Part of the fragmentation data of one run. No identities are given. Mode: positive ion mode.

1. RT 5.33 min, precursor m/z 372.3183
<peaks>
105.0415	100
107.0564	7
111.0514	4
121.0727	3
122.0698	21
125.0716	4
133.0774	3
148.0520	5
183.0969	4
204.1190	4
217.0848	4
232.1568	3
246.1696	6
274.2002	4
284.9950	6
312.3169	4
370.2928	3
372.3169	20
</peaks>

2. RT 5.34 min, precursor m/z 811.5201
<peaks>
311.2492	8
393.2924	6
409.3196	16
421.2986	8
423.2831	9
424.3120	8
434.2502	6
449.2910	8
460.3514	7
495.2885	42
496.2962	16
569.2892	8
709.4200	92
710.4221	43
711.4236	9
737.4388	12
793.5135	10
811.5204	100
</peaks>

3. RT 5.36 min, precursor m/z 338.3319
<peaks>
69.0366	6
95.0545	10
100.0472	9
107.0573	9
111.0893	10
128.0811	8
139.0880	7
142.1000	10
156.1166	17
161.0738	6
170.1334	15
184.1475	11
198.1627	9
240.2148	9
256.2481	41
268.2513	9
336.2230	7
338.3335	100
</peaks>

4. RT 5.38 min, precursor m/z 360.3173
<peaks>
103.0258	3
105.0409	100
106.0449	9
122.0703	14
256.2473	5
360.3163	27
</peaks>

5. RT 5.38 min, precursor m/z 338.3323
<peaks>
83.0540	10
88.0807	11
97.0353	6
100.0448	6
107.0568	7
142.0984	10
156.1172	23
170.1335	23
184.1487	11
198.1666	9
212.1826	6
226.1971	8
240.2167	10
254.2337	9
256.2511	22
268.2507	8
282.2642	10
338.3323	100
</peaks>

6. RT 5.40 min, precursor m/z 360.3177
<peaks>
103.0251	3
105.0412	100
106.0446	8
122.0702	18
256.2485	5
360.3174	32
</peaks>

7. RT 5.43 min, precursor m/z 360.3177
<peaks>
103.0252	3
105.0413	100
106.0447	8
122.0700	16
256.2489	5
360.3173	25
</peaks>

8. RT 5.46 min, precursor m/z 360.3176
<peaks>
103.0251	3
105.0412	100
106.0447	8
122.0698	15
256.2490	5
360.3172	23
</peaks>

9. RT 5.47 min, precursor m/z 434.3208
<peaks>
100.0818	9
105.0415	100
106.0439	5
109.0738	4
122.0711	21
128.0434	4
130.0372	6
130.0601	5
135.0899	5
148.0516	22
149.0553	4
204.1208	5
358.3011	35
359.3062	11
398.2743	8
431.2821	7
432.2906	8
434.3237	6
</peaks>

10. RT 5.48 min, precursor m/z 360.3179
<peaks>
103.0253	4
105.0412	100
106.0447	8
122.0701	17
256.2492	5
360.3177	26
</peaks>

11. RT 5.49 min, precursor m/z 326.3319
<peaks>
88.0450	2
102.0622	3
116.0816	2
158.1313	2
256.2492	54
257.2528	9
270.2661	2
324.3169	2
326.3316	100
</peaks>

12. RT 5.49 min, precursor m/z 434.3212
<peaks>
95.0570	8
97.0722	7
100.0841	6
105.0410	100
106.0451	11
121.0721	8
122.0702	15
128.0438	7
145.0822	7
148.0508	40
161.1088	6
204.1205	6
358.3026	46
359.3018	19
366.3287	6
398.2797	6
420.3445	8
431.3372	7
</peaks>

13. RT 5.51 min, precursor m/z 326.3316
<peaks>
88.0447	3
102.0626	3
158.1324	2
256.2491	53
257.2520	9
326.3315	100
</peaks>

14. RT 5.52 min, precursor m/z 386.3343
<peaks>
105.0410	100
106.0443	7
122.0696	21
123.0730	5
148.0539	4
326.3324	5
386.3324	31
</peaks>

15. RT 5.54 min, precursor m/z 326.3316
<peaks>
88.0444	3
102.0624	3
158.1311	2
256.2491	55
257.2526	9
326.3314	100
</peaks>

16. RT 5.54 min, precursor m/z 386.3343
<peaks>
103.0258	3
105.0412	100
106.0451	7
122.0701	20
148.0519	4
386.3344	35
</peaks>

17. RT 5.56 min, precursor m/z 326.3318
<peaks>
88.0447	4
102.0625	4
158.1316	2
256.2494	59
257.2525	9
326.3317	100
</peaks>

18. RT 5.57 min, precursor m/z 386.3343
<peaks>
103.0255	3
105.0412	100
106.0445	10
122.0702	21
148.0522	6
386.3339	30
</peaks>

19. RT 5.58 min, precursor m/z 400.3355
<peaks>
83.0531	4
88.0808	14
95.0558	4
97.0714	8
107.0566	4
109.0726	7
114.0630	4
121.0752	4
156.1143	9
170.1325	16
184.1496	9
198.1689	8
212.1868	4
254.2358	8
324.3151	100
325.3191	19
326.3269	4
365.3099	4
</peaks>

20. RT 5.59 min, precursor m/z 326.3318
<peaks>
88.0447	4
102.0625	3
158.1316	2
256.2493	56
257.2525	8
326.3315	100
</peaks>

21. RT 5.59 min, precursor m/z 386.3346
<peaks>
103.0253	4
105.0413	100
106.0446	8
122.0702	22
148.0524	6
386.3337	29
</peaks>

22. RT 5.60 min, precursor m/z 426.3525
<peaks>
102.0619	5
144.0775	5
162.0903	8
352.3126	4
366.3280	100
367.3322	31
394.3250	34
395.3274	10
426.3504	4
</peaks>

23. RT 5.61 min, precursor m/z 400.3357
<peaks>
83.0546	5
88.0816	17
97.0717	7
105.0396	7
121.0745	10
142.0978	6
156.1172	5
158.0873	4
170.1347	7
184.1478	9
198.1663	6
226.2008	4
254.2309	6
324.3151	100
325.3189	15
326.3243	4
398.2332	4
398.2958	4
</peaks>

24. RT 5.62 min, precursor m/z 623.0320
<peaks>
269.9233	5
289.9313	6
290.9156	4
331.9444	12
351.9518	8
353.9460	5
373.9564	4
393.9626	21
413.9708	14
415.9658	12
455.9828	19
457.9788	6
475.9890	20
477.9853	34
540.0038	92
541.0051	9
558.0148	28
623.0314	100
</peaks>

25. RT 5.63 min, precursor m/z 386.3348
<peaks>
105.0413	100
106.0444	10
122.0697	21
148.0527	6
326.3319	4
386.3335	34
</peaks>

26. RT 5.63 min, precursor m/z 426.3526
<peaks>
102.0616	4
144.0770	3
162.0903	9
366.3287	100
367.3311	26
368.3333	4
394.3251	35
395.3275	10
426.3511	4
</peaks>

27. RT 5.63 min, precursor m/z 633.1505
<peaks>
73.0140	4
223.0471	7
224.0494	3
225.0404	5
285.0003	4
286.9947	4
299.0514	7
300.0535	5
301.0455	6
355.0595	8
356.0605	9
357.0592	16
358.0580	6
359.0170	3
360.0232	2
361.0164	3
373.0894	4
633.1500	100
</peaks>

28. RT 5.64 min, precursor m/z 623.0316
<peaks>
269.9229	4
289.9310	6
290.9146	4
331.9438	10
351.9515	7
373.9562	4
393.9633	21
413.9705	12
415.9665	12
455.9833	17
457.9767	6
475.9889	19
477.9851	34
540.0037	83
541.0067	10
558.0153	28
559.0172	4
623.0312	100
</peaks>

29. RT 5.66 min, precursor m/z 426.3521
<peaks>
102.0631	4
144.0780	4
162.0908	11
352.3121	3
366.3284	100
367.3312	30
394.3249	37
395.3277	10
426.3499	4
</peaks>

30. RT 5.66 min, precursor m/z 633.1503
<peaks>
167.0326	3
223.0478	8
224.0497	4
225.0448	5
284.9983	5
286.0110	3
286.9932	6
299.0504	4
300.0525	4
301.0477	6
355.0595	8
356.0588	7
357.0602	14
358.0566	6
361.0172	5
372.0930	3
373.0879	3
633.1508	100
</peaks>

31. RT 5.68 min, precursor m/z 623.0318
<peaks>
289.9302	5
290.9164	4
331.9441	10
351.9509	6
393.9637	17
413.9705	11
415.9666	10
455.9829	17
457.9799	5
475.9894	18
477.9855	31
540.0039	87
541.0053	10
558.0151	29
623.0316	100
</peaks>

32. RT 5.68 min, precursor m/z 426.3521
<peaks>
144.0778	4
162.0907	8
352.3102	4
366.3283	100
367.3319	28
394.3239	39
395.3273	11
426.3484	4
</peaks>

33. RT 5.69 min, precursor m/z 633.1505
<peaks>
223.0430	7
225.0271	8
225.0466	7
266.9961	5
283.0370	5
284.9965	5
288.0004	4
299.0522	6
300.0502	8
301.0483	9
355.0605	16
356.0580	7
357.0600	20
358.0633	5
360.0197	8
361.0270	4
631.4463	5
633.1490	100
</peaks>

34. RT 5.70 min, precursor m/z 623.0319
<peaks>
289.9319	5
331.9433	9
351.9508	7
393.9639	16
413.9704	11
415.9667	11
455.9823	15
457.9779	5
475.9899	17
477.9860	30
540.0040	85
541.0062	10
558.0157	26
623.0316	100
</peaks>

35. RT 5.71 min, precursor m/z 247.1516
<peaks>
124.0605	100
125.0648	3
148.0622	21
165.0913	10
189.0925	4
</peaks>

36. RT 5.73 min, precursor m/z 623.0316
<peaks>
269.9242	4
289.9306	6
331.9437	10
351.9507	7
353.9457	5
393.9631	19
413.9706	13
415.9664	12
455.9834	15
457.9765	5
475.9892	20
477.9847	34
540.0037	88
541.0075	10
558.0150	28
623.0317	100
</peaks>

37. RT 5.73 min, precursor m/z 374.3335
<peaks>
93.0396	3
105.0412	100
106.0443	10
107.0553	3
109.0716	5
122.0708	15
205.0809	5
233.0793	3
246.0899	3
247.0907	5
260.1049	4
270.2673	8
355.2914	4
372.2327	4
374.3339	42
</peaks>

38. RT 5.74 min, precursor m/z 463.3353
<peaks>
97.0740	5
223.0468	5
225.0286	7
299.0485	6
351.2059	16
352.2065	8
392.3019	5
460.2923	6
460.3214	7
461.3313	32
463.3352	100
</peaks>

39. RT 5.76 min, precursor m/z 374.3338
<peaks>
95.0565	5
103.0237	4
105.0413	100
106.0449	6
109.0723	6
122.0695	26
123.0724	3
123.0909	3
205.0832	5
206.0909	4
219.0994	6
247.0941	7
261.1125	5
270.2690	7
374.3333	35
</peaks>

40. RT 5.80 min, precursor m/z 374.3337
<peaks>
79.0233	4
103.0253	4
105.0407	100
119.0609	4
122.0696	13
123.0892	4
169.0749	4
205.0831	6
209.0752	4
211.0926	5
219.0950	5
220.1031	4
233.1133	5
246.0920	5
247.0949	4
262.1178	4
355.2822	3
374.3322	32
</peaks>

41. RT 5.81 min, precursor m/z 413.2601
<peaks>
105.0408	6
109.0703	4
117.0424	3
119.0592	6
147.0931	5
170.9842	11
177.1440	4
188.9976	39
197.0743	4
239.1270	4
301.1291	93
302.1340	12
303.1377	4
338.3321	4
397.3388	3
411.3158	6
411.3370	7
413.2583	100
</peaks>

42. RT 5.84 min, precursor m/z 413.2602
<peaks>
81.0381	3
119.0598	2
170.9843	8
171.0954	3
188.9951	30
189.9997	2
301.1291	60
302.1326	7
319.1438	2
338.3312	2
393.3106	2
411.3273	2
413.2606	100
</peaks>

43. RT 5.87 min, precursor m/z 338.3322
<peaks>
83.0536	13
93.0394	9
95.0558	13
97.0715	16
100.0461	9
109.0729	12
111.0518	10
111.0895	9
114.0630	9
121.0748	11
135.0932	16
139.0865	9
149.1086	22
256.2498	18
270.2660	100
271.2688	11
303.2913	10
338.3332	25
</peaks>

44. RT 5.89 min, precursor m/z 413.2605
<peaks>
95.0557	5
105.0412	6
121.0809	2
135.0913	2
143.0650	3
147.0921	2
157.0757	4
161.1129	3
170.9857	8
188.9965	26
189.9970	2
301.1291	60
301.2060	2
302.1304	8
393.3039	3
410.3363	4
411.3279	5
413.2596	100
</peaks>

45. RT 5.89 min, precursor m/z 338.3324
<peaks>
83.0538	15
95.0556	10
97.0352	8
97.0718	10
100.0465	9
107.0575	8
109.0736	9
111.0530	7
111.0897	6
121.0743	15
135.0916	12
149.1084	12
256.2513	10
270.2654	100
271.2678	6
284.2812	7
303.2930	8
338.3330	15
</peaks>

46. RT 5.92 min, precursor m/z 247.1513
<peaks>
83.0286	5
107.0308	12
124.0605	100
148.0642	30
165.0940	4
189.0900	3
</peaks>

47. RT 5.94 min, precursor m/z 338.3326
<peaks>
83.0538	6
88.0446	9
97.0345	3
97.0716	4
100.0458	3
102.0626	10
109.0732	4
116.0793	4
121.0748	3
135.0912	5
144.1141	4
149.1091	4
256.2492	7
270.2651	27
284.2824	100
285.2871	12
338.3319	4
</peaks>

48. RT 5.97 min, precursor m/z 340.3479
<peaks>
88.0448	4
102.0620	4
270.2656	12
271.2682	2
284.2822	61
285.2852	10
340.3474	100
</peaks>

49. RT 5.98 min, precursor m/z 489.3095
<peaks>
189.0117	3
265.0483	50
266.0519	6
321.1142	85
322.1170	16
377.1788	100
378.1828	29
379.1865	4
433.2439	16
434.2508	6
487.3605	3
</peaks>

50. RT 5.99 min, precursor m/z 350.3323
<peaks>
81.0370	3
86.0642	8
109.0723	3
112.0473	26
121.0728	3
131.0596	4
140.0824	5
154.0997	5
156.0658	3
166.9657	4
168.1166	7
169.0794	8
199.9451	4
210.1651	6
238.2004	3
270.2637	40
271.2662	5
350.3324	100
</peaks>

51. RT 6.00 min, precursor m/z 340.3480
<peaks>
88.0454	5
102.0626	5
270.2659	6
284.2821	77
285.2857	13
340.3475	100
</peaks>

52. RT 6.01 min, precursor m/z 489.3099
<peaks>
265.0482	47
266.0527	6
321.1147	79
322.1174	12
377.1798	100
378.1823	29
433.2434	17
434.2479	5
</peaks>

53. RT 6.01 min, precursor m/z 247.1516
<peaks>
83.0284	7
107.0315	8
124.0604	100
125.0640	6
148.0640	26
165.0910	12
189.0931	5
</peaks>

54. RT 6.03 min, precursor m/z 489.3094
<peaks>
189.0119	4
265.0485	46
266.0529	8
321.1147	79
322.1175	16
377.1796	100
378.1830	28
433.2459	16
434.2468	5
</peaks>

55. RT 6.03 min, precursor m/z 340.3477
<peaks>
88.0446	3
102.0624	3
284.2825	75
285.2856	15
340.3481	100
</peaks>

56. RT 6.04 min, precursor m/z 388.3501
<peaks>
105.0413	100
106.0448	9
122.0703	25
284.2835	6
388.3501	51
</peaks>

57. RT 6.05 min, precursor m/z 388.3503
<peaks>
105.0412	100
106.0451	8
122.0701	23
284.2819	5
388.3500	39
</peaks>

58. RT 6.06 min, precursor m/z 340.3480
<peaks>
88.0447	4
102.0629	4
284.2820	82
285.2852	15
340.3474	100
</peaks>

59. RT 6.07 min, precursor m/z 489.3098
<peaks>
265.0484	46
266.0527	7
321.1148	80
322.1181	14
377.1795	100
378.1829	28
379.1861	3
433.2449	17
434.2484	7
</peaks>

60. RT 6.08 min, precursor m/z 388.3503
<peaks>
105.0412	100
106.0446	9
122.0700	23
284.2823	5
388.3493	38
</peaks>

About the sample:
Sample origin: Moorena bouillonii
Acquired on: impact HD
Sample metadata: latitude and longitude as deposited: 16.85 N, 112.35 E; shrimp association: shrimp; material: cyanobacterial biomass; extract: dichloromethane-methanol (2:1); setting: Paracel Islands
Dataset: Moorena bouillonii extracts
Accession: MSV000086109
